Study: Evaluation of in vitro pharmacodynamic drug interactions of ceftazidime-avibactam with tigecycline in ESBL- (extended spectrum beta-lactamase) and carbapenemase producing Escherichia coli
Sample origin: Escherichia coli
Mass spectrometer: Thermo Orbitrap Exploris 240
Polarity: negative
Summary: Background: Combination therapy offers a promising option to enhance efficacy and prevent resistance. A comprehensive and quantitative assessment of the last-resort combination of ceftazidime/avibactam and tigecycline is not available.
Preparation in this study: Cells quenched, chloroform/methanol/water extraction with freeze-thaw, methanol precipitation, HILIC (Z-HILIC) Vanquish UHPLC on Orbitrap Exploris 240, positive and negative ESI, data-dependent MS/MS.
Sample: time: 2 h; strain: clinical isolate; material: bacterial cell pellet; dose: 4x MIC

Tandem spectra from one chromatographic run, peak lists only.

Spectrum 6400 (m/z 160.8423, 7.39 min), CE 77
50.5115   2.63
55.9102   2.92
56.9329   2.40
71.8349   2.64
72.8600   2.58
85.7942   3.15
160.8425   100.00

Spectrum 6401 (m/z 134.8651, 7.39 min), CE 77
91.0848   1.35
99.9259   7.14
134.8657   100.00

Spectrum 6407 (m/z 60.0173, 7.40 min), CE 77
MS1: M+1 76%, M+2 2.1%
60.0173   100.00

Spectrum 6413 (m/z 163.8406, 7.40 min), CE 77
46.1926   6.15
47.4181   6.26
55.1550   6.80
57.7200   7.53
59.4389   6.60
80.5234   6.87
92.9270   6.44
95.4175   7.01
100.8709   6.97
163.8405   100.00

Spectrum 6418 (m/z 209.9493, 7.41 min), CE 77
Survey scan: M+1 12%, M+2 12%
61.9885   100.00
209.9493   13.89

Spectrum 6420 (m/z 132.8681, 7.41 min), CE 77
73.8748   0.98
79.2067   1.03
132.8681   100.00

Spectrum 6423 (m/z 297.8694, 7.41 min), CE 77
80.3019   25.56
160.6567   26.56
243.8823   100.00

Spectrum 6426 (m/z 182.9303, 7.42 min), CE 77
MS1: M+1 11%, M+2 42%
61.9885   100.00
182.9304   31.32

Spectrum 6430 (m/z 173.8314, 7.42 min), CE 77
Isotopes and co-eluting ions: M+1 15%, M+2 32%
42.5485   6.25
61.9886   9.41
64.3863   6.83
72.6220   6.17
72.8817   6.02
173.8314   100.00

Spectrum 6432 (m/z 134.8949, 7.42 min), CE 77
99.9260   16.60
134.8948   100.00

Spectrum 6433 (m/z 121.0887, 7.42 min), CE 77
41.2015   2.25
60.2267   2.73
69.5423   2.48
95.3969   2.82
116.9718   2.51
121.0887   100.00

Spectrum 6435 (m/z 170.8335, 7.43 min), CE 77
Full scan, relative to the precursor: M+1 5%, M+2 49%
60.8868   0.55
170.8336   100.00

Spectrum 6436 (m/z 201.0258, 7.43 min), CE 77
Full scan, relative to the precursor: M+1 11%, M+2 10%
59.0140   100.00
157.0363   5.71
201.0265   4.48

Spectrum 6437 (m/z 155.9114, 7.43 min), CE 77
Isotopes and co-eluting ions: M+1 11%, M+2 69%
45.9936   3.13
61.9885   100.00
155.9115   47.90

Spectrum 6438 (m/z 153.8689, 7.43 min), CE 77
47.9996   35.74
71.1177   3.55
92.4886   3.50
119.6095   3.58
143.0254   3.99
153.8691   100.00

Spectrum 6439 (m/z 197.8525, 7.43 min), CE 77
61.9886   5.45
160.8425   37.67
162.8395   100.00

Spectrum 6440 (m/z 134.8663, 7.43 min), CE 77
99.9261   16.24
134.8658   100.00

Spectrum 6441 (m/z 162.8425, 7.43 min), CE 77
162.8397   100.00

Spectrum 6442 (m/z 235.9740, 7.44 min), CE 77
58.8819   6.29
59.0139   100.00

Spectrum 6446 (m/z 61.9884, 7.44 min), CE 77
45.9936   8.71
61.9885   100.00

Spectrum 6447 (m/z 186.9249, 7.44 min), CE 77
52.9349   4.26
59.0141   6.12
61.9885   100.00
159.0156   5.69
179.9524   4.41
186.9265   10.09

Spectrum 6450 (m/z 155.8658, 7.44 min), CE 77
45.9935   3.37
61.9885   100.00
155.8661   6.23

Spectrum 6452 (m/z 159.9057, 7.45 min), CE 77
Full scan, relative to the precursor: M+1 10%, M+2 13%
45.9936   3.83
61.9885   100.00
159.9056   39.16

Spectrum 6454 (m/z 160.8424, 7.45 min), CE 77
61.9887   1.58
83.9778   0.53
97.9889   0.53
116.9280   0.86
160.8425   100.00

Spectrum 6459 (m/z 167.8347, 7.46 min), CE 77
45.8369   4.27
61.4641   3.10
76.5535   3.42
94.7288   2.88
121.1902   3.05
132.8682   25.93
135.5476   3.49
156.7419   3.80
167.8349   100.00

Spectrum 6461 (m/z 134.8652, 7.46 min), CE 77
99.9261   22.74
111.0246   1.22
134.8659   100.00

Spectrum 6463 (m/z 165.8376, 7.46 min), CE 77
165.8377   100.00

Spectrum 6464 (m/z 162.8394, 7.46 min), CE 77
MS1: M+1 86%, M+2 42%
79.5765   100.00
94.0705   95.07
147.5359   93.12

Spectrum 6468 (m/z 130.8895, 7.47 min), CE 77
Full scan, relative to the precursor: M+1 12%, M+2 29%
43.9147   0.94
85.0659   1.10
130.8895   100.00

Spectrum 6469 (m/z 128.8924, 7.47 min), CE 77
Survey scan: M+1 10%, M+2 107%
57.5390   1.02
59.6913   1.12
82.3787   1.18
86.7811   1.02
128.8924   100.00
